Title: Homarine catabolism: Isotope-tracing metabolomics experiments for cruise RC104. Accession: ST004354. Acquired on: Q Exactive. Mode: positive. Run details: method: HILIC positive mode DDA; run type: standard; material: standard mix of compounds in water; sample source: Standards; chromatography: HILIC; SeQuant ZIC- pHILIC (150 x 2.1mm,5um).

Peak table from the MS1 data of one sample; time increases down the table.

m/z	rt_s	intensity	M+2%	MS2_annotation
95.0495	991	6.1e4	-
104.1072	995	2.0e7	-
105.1106	995	1.1e6	-
140.0041	997	5.9e4	-
73.5323	1002	7.4e4	-
84.0118	1003	8.1e4	-
163.1076	1006	1.6e5	-
133.0971	1007	1.5e5	-	C5H13N2O2+
116.0708	1007	1.0e5	-
141.0003	1007	8.3e4	-
86.0605	1012	5.1e4	-
141.0003	1033	7.5e4	-
95.0495	1036	7.6e4	-
73.5323	1039	7.0e4	-
165.0507	1047	4.2e4	-
123.0489	1055	6.3e4	-
62.0607	1064	9.2e4	-
141.0003	1067	9.0e4	-
95.0495	1067	8.1e4	-
165.0639	1076	9.5e4	-
86.0605	1079	4.2e4	-
221.0231	1091	4.8e4	-
165.0639	1093	7.9e4	-
73.5323	1093	7.5e4	-
95.0495	1093	7.2e4	-
217.1057	1098	5.5e4	-
95.0495	1100	7.8e4	-
95.0495	1104	7.2e4	-
165.0638	1104	7.1e4	-
165.0507	1111	4.5e4	-
95.0495	1121	8.3e4	-
141.0003	1129	8.7e4	-
165.0638	1129	7.9e4	-
140.0041	1130	6.2e4	-
165.0638	1135	7.9e4	-
147.1126	1138	1.7e5	-
130.0863	1138	9.6e4	-	C6H12NO2+
84.0813	1139	1.1e5	-
84.0118	1140	7.3e4	-
215.0851	1146	8.5e4	-
95.0495	1152	1.0e5	-
217.1082	1154	4.4e4	-
156.0766	1156	6.2e4	-
95.0495	1167	1.0e5	-
165.0639	1169	7.5e4	-
165.0638	1175	7.8e4	-
140.0041	1176	5.7e4	-
165.0638	1183	7.9e4	-
217.1057	1187	4.2e4	-
127.0978	1191	6.1e4	-
175.1188	1194	5.8e5	-	Arginine, C6H14N4O2 [M+H]+
140.0041	1194	5.5e4	-
95.0495	1197	1.0e5	-
70.0658	1201	2.5e5	-
95.0495	1205	1.1e5	-
165.0638	1210	8.5e4	-
128.9534	1211	2.0e5	-
62.9824	1213	1.3e5	-
120.9724	1213	1.0e5	-
163.0326	1213	6.9e4	-
60.0451	1214	1.9e5	-
95.0495	1224	1.2e5	-
140.0041	1224	5.6e4	-
84.0118	1225	9.3e4	-
165.0639	1228	8.3e4	-
165.0639	1234	7.8e4	-
119.0397	1234	4.6e4	-
126.0413	1238	9.4e4	-
95.0495	1248	1.2e5	-
165.0639	1253	8.1e4	-
119.0397	1253	4.3e4	-
140.0041	1260	6.5e4	-
141.0003	1267	1.1e5	-
73.5323	1267	7.1e4	-
157.9793	1267	4.4e4	-
182.0773	1271	1.8e5	-
95.0495	1271	1.4e5	-
165.0639	1271	8.5e4	-
165.0639	1281	7.3e4	-
123.0316	1291	6.0e4	-
165.0638	1295	7.5e4	-
73.5323	1295	6.0e4	-
165.0639	1299	8.3e4	-
119.0686	1299	8.2e4	-
95.0495	1300	1.5e5	-
165.0639	1307	7.5e4	-
123.0316	1310	6.8e4	-
119.0397	1310	4.2e4	-
95.0495	1311	1.5e5	-
165.0639	1315	7.0e4	-
140.0042	1319	6.4e4	-
95.0495	1328	1.8e5	-
95.0495	1339	1.6e5	-
165.0639	1339	8.5e4	-
119.0397	1341	4.7e4	-
123.0490	1342	6.3e4	-
194.0844	1342	4.3e4	-
217.1068	1344	6.5e4	-
95.0496	1348	1.7e5	-
119.0397	1361	5.1e4	-
140.0042	1363	6.4e4	-
165.0639	1365	6.8e4	-
119.0398	1371	5.3e4	-
165.0640	1374	8.6e4	-
140.0042	1374	8.1e4	-
156.9826	1374	4.9e4	-
149.0233	1379	2.0e5	-
436.3420	1379	9.5e4	-
391.2840	1380	2.6e5	-
140.0042	1380	9.2e4	-
119.0397	1380	6.6e4	-
419.3153	1380	4.2e4	-
142.0480	1380	4.1e4	-
83.0380	1382	6.0e4	-
95.0496	1389	2.6e5	-
165.0639	1389	9.5e4	-
217.1057	1389	7.2e4	-
73.5324	1391	9.3e4	-
181.0307	1393	1.5e6	-
198.0091	1393	8.1e4	-
158.0148	1395	2.3e5	-
95.0495	1397	3.6e5	-
140.0041	1397	1.2e5	-
119.0397	1397	6.7e4	-
165.0639	1399	8.5e4	-
138.0274	1399	4.6e4	-
157.9793	1402	6.8e4	-
198.0092	1406	6.5e4	-
118.0351	1409	3.9e5	-
120.9724	1409	8.5e4	-
140.0042	1411	9.9e4	-
156.9826	1411	6.8e4	-
84.0119	1413	1.7e5	-
118.0351	1414	4.3e5	-
165.0639	1415	8.7e4	-
83.0380	1420	5.9e4	-
140.0042	1423	1.1e5	-
61.0408	1426	1.0e5	-
95.0496	1426	6.4e5	-
140.0041	1428	1.0e5	-
83.0381	1429	6.8e4	-
158.0148	1430	3.1e5	-
84.0119	1432	1.7e5	-
157.9793	1432	7.5e4	-
95.0496	1433	7.6e5	-
118.0351	1433	6.1e5	-
140.0042	1434	1.1e5	-
83.0384	1437	8.0e4	-
156.9832	1439	5.8e4	-
102.5359	1439	4.5e4	-
165.0639	1442	8.0e4	-
140.0042	1446	9.3e4	-
95.0496	1449	1.3e6	-
73.5324	1449	9.3e4	-
74.0607	1451	7.8e5	-
217.0886	1452	1.0e5	-
159.0302	1452	5.2e4	-
158.0148	1456	3.6e5	-
83.0380	1460	1.2e5	-
165.0639	1460	6.8e4	-
140.0042	1461	1.1e5	-
95.0495	1465	1.3e6	-
158.0148	1466	4.0e5	-
156.9826	1466	5.7e4	-
159.0303	1466	4.7e4	-
74.0607	1471	7.9e5	-
140.0042	1471	1.3e5	-
73.5324	1475	7.4e4	-
165.0639	1475	5.9e4	-
158.0148	1476	3.9e5	-
95.0496	1480	1.2e6	-
77.0392	1480	4.2e4	-
140.0042	1489	1.0e5	-
83.0381	1495	1.2e5	-
